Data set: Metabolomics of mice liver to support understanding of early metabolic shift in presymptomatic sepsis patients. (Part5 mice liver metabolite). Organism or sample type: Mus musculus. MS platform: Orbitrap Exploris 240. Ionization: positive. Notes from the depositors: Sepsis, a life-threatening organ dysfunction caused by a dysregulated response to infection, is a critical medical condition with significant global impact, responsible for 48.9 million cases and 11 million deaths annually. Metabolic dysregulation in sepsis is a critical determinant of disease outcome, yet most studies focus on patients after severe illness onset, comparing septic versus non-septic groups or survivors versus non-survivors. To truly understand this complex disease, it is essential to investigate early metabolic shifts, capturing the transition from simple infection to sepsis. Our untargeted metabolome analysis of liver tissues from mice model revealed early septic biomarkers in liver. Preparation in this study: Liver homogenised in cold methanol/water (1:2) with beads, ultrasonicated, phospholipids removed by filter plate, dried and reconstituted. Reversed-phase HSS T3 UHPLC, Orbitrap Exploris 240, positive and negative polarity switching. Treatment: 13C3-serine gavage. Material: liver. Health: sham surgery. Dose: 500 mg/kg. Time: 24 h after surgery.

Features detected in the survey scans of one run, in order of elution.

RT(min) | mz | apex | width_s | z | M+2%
1.08 | 84.081 | 2.5e5 | 6 | - | -
1.08 | 129.102 | 1.0e5 | 5 | - | -
1.09 | 174.896 | 6.5e5 | 3 | - | -
1.09 | 158.922 | 3.9e5 | 3 | - | -
1.09 | 84.911 | 3.2e5 | 3 | - | -
1.09 | 156.042 | 2.9e5 | 3 | - | -
1.09 | 120.966 | 2.3e5 | 3 | - | -
1.09 | 86.909 | 1.2e5 | 3 | - | -
1.09 | 169.930 | 9.8e4 | 5 | - | -
1.09 | 298.993 | 9.3e4 | 3 | - | -
1.10 | 177.123 | 1.1e5 | 3 | - | -
1.11 | 88.039 | 6.6e5 | 3 | - | -
1.11 | 243.109 | 3.5e5 | 2 | - | -
1.11 | 78.046 | 1.8e5 | 3 | - | -
1.11 | 98.984 | 1.1e5 | 6 | - | -
1.12 | 148.004 | 7.5e5 | 3 | - | -
1.12 | 161.128 | 6.2e5 | 3 | - | -
1.12 | 213.098 | 5.7e5 | 2 | - | -
1.12 | 95.060 | 4.2e5 | 3 | - | -
1.12 | 74.024 | 3.1e5 | 3 | - | -
1.12 | 191.139 | 1.9e5 | 2 | - | -
1.13 | 133.061 | 8.5e5 | 3 | - | -
1.13 | 108.011 | 7.6e5 | 3 | - | -
1.13 | 163.978 | 6.1e5 | 3 | - | -
1.13 | 196.968 | 5.6e5 | 3 | - | -
1.13 | 116.034 | 4.3e5 | 3 | - | -
1.13 | 157.074 | 3.5e5 | 3 | - | -
1.13 | 275.172 | 3.3e5 | 3 | - | -
1.13 | 398.033 | 2.4e5 | 2 | - | -
1.13 | 429.970 | 2.3e5 | 2 | - | -
1.13 | 248.160 | 2.1e5 | 5 | - | -
1.13 | 83.060 | 2.1e5 | 3 | - | -
1.13 | 127.021 | 2.1e5 | 3 | - | -
1.13 | 87.055 | 1.9e5 | 3 | - | -
1.13 | 197.952 | 1.8e5 | 3 | - | -
1.13 | 262.140 | 1.4e5 | 3 | - | -
1.13 | 127.019 | 1.0e5 | 3 | - | -
1.13 | 111.068 | 1.0e5 | 3 | - | -
1.13 | 204.087 | 9.6e4 | 3 | - | -
1.14 | 222.029 | 7.3e5 | 3 | - | -
1.14 | 86.096 | 6.1e5 | 3 | - | -
1.14 | 206.055 | 4.2e5 | 3 | - | -
1.14 | 125.000 | 2.7e5 | 3 | - | -
1.14 | 193.082 | 1.3e5 | 3 | - | -
1.14 | 283.998 | 1.1e5 | 3 | - | -
1.14 | 230.935 | 1.0e5 | 2 | - | -
1.14 | 256.001 | 9.4e4 | 3 | - | -
1.15 | 218.150 | 1.1e6 | 5 | 1 | -
1.15 | 216.063 | 2.9e5 | 3 | - | -
1.15 | 291.166 | 2.2e5 | 3 | - | -
1.16 | 189.980 | 5.6e5 | 3 | - | -
1.18 | 101.071 | 5.6e5 | 4 | - | -
1.18 | 326.108 | 1.7e5 | 3 | - | -
1.18 | 290.087 | 1.5e5 | 3 | - | -
1.19 | 185.032 | 3.7e5 | 3 | - | -
1.19 | 560.079 | 2.6e5 | 6 | - | -
1.19 | 247.001 | 2.5e5 | 3 | - | -
1.19 | 179.055 | 2.0e5 | 3 | - | -
1.19 | 115.039 | 1.2e5 | 5 | - | -
1.20 | 74.060 | 9.9e5 | 4 | - | -
1.20 | 227.114 | 6.2e5 | 4 | 1 | -
1.20 | 169.058 | 4.1e5 | 3 | - | -
1.20 | 247.058 | 2.0e5 | 3 | - | -
1.20 | 119.118 | 1.8e5 | 2 | - | -
1.20 | 152.032 | 1.3e5 | 3 | - | -
1.20 | 172.992 | 1.3e5 | 15 | - | -
1.20 | 151.048 | 1.2e5 | 3 | - | -
1.20 | 221.077 | 1.1e5 | 3 | - | -
1.21 | 296.066 | 6.4e5 | 4 | - | -
1.21 | 132.066 | 4.0e5 | 3 | - | -
1.21 | 116.071 | 3.9e5 | 3 | - | -
1.21 | 158.092 | 3.4e5 | 3 | - | -
1.21 | 257.125 | 2.6e5 | 3 | - | -
1.21 | 204.098 | 2.5e5 | 3 | - | -
1.21 | 176.116 | 2.3e5 | 3 | - | -
1.21 | 177.087 | 2.0e5 | 4 | - | -
1.21 | 332.193 | 2.0e5 | 3 | - | -
1.21 | 178.107 | 1.5e5 | 3 | - | -
1.21 | 282.155 | 9.8e4 | 3 | - | -
1.22 | 261.120 | 1.0e6 | 3 | - | -
1.22 | 153.092 | 9.7e5 | 3 | - | -
1.22 | 127.039 | 8.7e5 | 4 | 1 | -
1.22 | 276.155 | 7.7e5 | 3 | - | -
1.22 | 124.087 | 7.6e5 | 3 | - | -
1.22 | 97.028 | 6.6e5 | 3 | - | -
1.22 | 382.043 | 3.6e5 | 3 | - | -
1.22 | 415.053 | 3.4e5 | 3 | - | -
1.22 | 144.066 | 2.9e5 | 3 | - | -
1.22 | 154.134 | 2.9e5 | 3 | - | -
1.22 | 294.148 | 2.8e5 | 3 | - | -
1.22 | 284.135 | 2.6e5 | 3 | - | -
1.22 | 446.160 | 2.3e5 | 3 | - | -
1.22 | 69.034 | 2.3e5 | 5 | - | -
1.22 | 295.011 | 1.9e5 | 3 | - | -
1.22 | 405.051 | 1.8e5 | 3 | - | -
1.22 | 140.143 | 1.8e5 | 3 | - | -
1.22 | 358.035 | 1.7e5 | 3 | - | -
1.22 | 183.097 | 1.6e5 | 3 | - | -
1.22 | 247.985 | 1.4e5 | 3 | - | -
1.22 | 106.086 | 1.3e5 | 2 | - | -
1.22 | 91.039 | 1.3e5 | 3 | - | -
1.22 | 279.000 | 1.0e5 | 3 | - | -
1.22 | 187.071 | 1.0e5 | 3 | - | -
1.22 | 199.095 | 9.2e4 | 3 | - | -
1.23 | 207.098 | 8.1e5 | 2 | - | -
1.23 | 162.076 | 7.1e5 | 3 | - | -
1.23 | 407.075 | 5.4e5 | 3 | - | -
1.23 | 217.082 | 4.6e5 | 3 | - | -
1.23 | 216.098 | 4.1e5 | 3 | - | -
1.23 | 391.102 | 3.6e5 | 3 | - | -
1.23 | 355.032 | 2.9e5 | 3 | - | -
1.23 | 201.107 | 2.5e5 | 4 | - | -
1.23 | 244.093 | 1.9e5 | 2 | - | -
1.23 | 250.122 | 1.8e5 | 5 | - | -
1.23 | 109.028 | 1.7e5 | 3 | - | -
1.23 | 189.087 | 1.6e5 | 2 | - | -
1.23 | 222.037 | 1.5e5 | 3 | - | -
1.23 | 406.079 | 1.4e5 | 3 | - | -
1.24 | 160.097 | 6.8e5 | 3 | - | -
1.24 | 206.063 | 5.7e5 | 3 | - | -
1.24 | 386.126 | 3.4e5 | 3 | - | -
1.24 | 205.068 | 2.7e5 | 3 | - | -
1.24 | 162.113 | 2.0e5 | 3 | - | -
1.24 | 451.030 | 1.5e5 | 3 | - | -
1.25 | 175.058 | 1.1e6 | 3 | - | -
1.25 | 144.102 | 2.4e5 | 5 | - | -
1.25 | 161.128 | 2.4e5 | 3 | - | -
1.25 | 135.065 | 1.3e5 | 3 | - | -
1.25 | 153.076 | 1.1e5 | 3 | - | -
1.26 | 233.063 | 9.4e5 | 5 | 1 | -
1.26 | 105.104 | 5.0e5 | 3 | - | -
1.26 | 249.037 | 4.1e5 | 5 | - | -
1.26 | 99.044 | 1.7e5 | 5 | - | -
1.26 | 140.068 | 1.5e5 | 3 | - | -
1.26 | 122.027 | 9.9e4 | 3 | - | -
1.28 | 237.181 | 3.7e5 | 3 | - | -
1.28 | 119.959 | 1.7e5 | 49 | - | -
1.28 | 156.042 | 1.4e5 | 3 | - | -
1.28 | 205.082 | 1.2e5 | 2 | - | -
1.30 | 166.053 | 5.4e5 | 3 | - | -
1.30 | 360.150 | 2.7e5 | 3 | - | -
1.30 | 159.076 | 1.8e5 | 3 | - | -
1.30 | 325.113 | 1.5e5 | 2 | - | -
1.30 | 365.105 | 9.2e4 | 3 | - | -
1.31 | 210.097 | 4.6e5 | 4 | - | -
1.31 | 228.108 | 2.8e5 | 4 | - | -
1.31 | 146.081 | 2.7e5 | 3 | - | -
1.31 | 189.016 | 2.1e5 | 3 | - | -
1.31 | 262.103 | 2.1e5 | 5 | - | -
1.32 | 168.087 | 9.6e5 | 3 | 1 | -
1.32 | 150.076 | 3.3e5 | 3 | - | -
1.32 | 133.050 | 2.7e5 | 3 | - | -
1.32 | 132.066 | 1.5e5 | 3 | - | -
1.32 | 250.985 | 1.1e5 | 3 | - | -
1.32 | 259.086 | 1.1e5 | 3 | - | -
1.32 | 132.102 | 1.1e5 | 11 | - | -
1.32 | 164.128 | 9.6e4 | 2 | - | -
1.32 | 73.028 | 9.4e4 | 4 | - | -
1.33 | 218.113 | 8.8e5 | 3 | - | -
1.33 | 186.076 | 8.1e5 | 3 | 1 | -
1.33 | 260.053 | 6.9e5 | 3 | 1 | 8
1.33 | 222.097 | 6.4e5 | 3 | 1 | -
1.33 | 138.055 | 3.5e5 | 3 | - | -
1.33 | 177.087 | 3.3e5 | 2 | - | -
1.33 | 168.066 | 2.9e5 | 3 | - | -
1.33 | 87.044 | 1.1e5 | 5 | - | -
1.33 | 201.087 | 9.3e4 | 3 | - | -
1.34 | 286.961 | 1.2e5 | 3 | - | -
1.35 | 170.092 | 2.5e5 | 3 | - | -
1.35 | 370.074 | 2.1e5 | 3 | - | -
1.37 | 115.037 | 3.2e5 | 3 | - | -
1.37 | 276.167 | 1.8e5 | 3 | - | -
1.38 | 192.979 | 4.1e5 | 3 | - | -
1.38 | 114.055 | 2.8e5 | 3 | - | -
1.38 | 181.033 | 1.6e5 | 3 | - | -
1.38 | 115.963 | 1.2e5 | 211 | - | -
1.39 | 332.274 | 1.1e6 | 2 | - | -
1.39 | 69.137 | 1.1e6 | 3 | - | -
1.39 | 172.166 | 7.9e5 | 3 | - | -
1.39 | 163.110 | 7.7e5 | 3 | - | -
1.39 | 111.148 | 4.6e5 | 3 | - | -
1.39 | 191.102 | 1.9e5 | 3 | - | -
1.39 | 84.960 | 1.3e5 | 18 | - | -
1.39 | 68.130 | 1.2e5 | 3 | - | -
1.39 | 275.135 | 9.7e4 | 3 | - | -
1.40 | 85.028 | 8.1e5 | 3 | - | -
1.40 | 203.086 | 5.7e5 | 4 | - | -
1.40 | 248.124 | 1.9e5 | 3 | - | -
1.40 | 129.066 | 1.9e5 | 4 | - | -
1.40 | 188.176 | 1.8e5 | 2 | - | -
1.40 | 263.087 | 1.1e5 | 3 | - | -
1.42 | 138.055 | 4.7e5 | 2 | - | -
1.42 | 73.969 | 3.8e5 | 27 | - | -
1.42 | 235.092 | 2.2e5 | 6 | - | -
1.42 | 177.087 | 1.8e5 | 2 | - | -
1.42 | 247.042 | 1.8e5 | 2 | - | -
1.42 | 118.943 | 1.7e5 | 29 | - | -
1.42 | 147.076 | 1.2e5 | 3 | - | -
1.42 | 168.087 | 1.2e5 | 2 | - | -
1.44 | 304.161 | 4.1e5 | 3 | - | -
